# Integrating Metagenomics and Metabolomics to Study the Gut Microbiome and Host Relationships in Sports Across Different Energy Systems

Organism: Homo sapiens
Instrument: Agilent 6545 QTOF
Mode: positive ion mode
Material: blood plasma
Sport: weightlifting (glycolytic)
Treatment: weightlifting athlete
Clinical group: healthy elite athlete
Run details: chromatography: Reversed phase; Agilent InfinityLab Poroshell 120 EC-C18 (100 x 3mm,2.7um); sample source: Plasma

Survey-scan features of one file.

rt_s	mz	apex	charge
567	1071.309	2.1e3	-
567	1016.135	2.0e3	-
567	1079.687	2.0e3	2
567	1026.515	2.0e3	-
567	1082.811	2.0e3	-
567	1015.473	2.0e3	-
567	1082.370	1.9e3	-
567	1082.493	1.7e3	-
567	1023.837	1.7e3	1
567	1086.177	1.6e3	2
567	1091.940	1.4e3	2
567	959.675	1.4e3	-
567	1079.792	1.3e3	-
567	915.737	1.3e3	-
568	1079.313	8.4e3	-
568	1015.825	4.8e3	-
568	1015.766	4.8e3	-
568	1023.064	3.7e3	-
568	1088.503	3.2e3	1
568	1079.621	2.9e3	1
568	959.562	2.2e3	-
568	1090.736	2.1e3	-
568	1078.808	2.1e3	-
568	1026.756	1.9e3	-
568	1071.181	1.9e3	-
568	113.964	1.7e3	-
568	1086.754	1.7e3	-
568	1082.735	1.3e3	-
568	1082.566	1.2e3	-
568	1088.994	1.2e3	2
568	1092.247	1.2e3	-
569	1015.705	4.9e3	-
569	1015.649	4.6e3	-
569	1078.935	3.8e3	2
569	959.393	2.7e3	-
569	1071.372	2.4e3	-
569	959.504	2.4e3	-
569	1071.247	2.3e3	-
569	966.284	2.2e3	-
569	1071.056	1.6e3	2
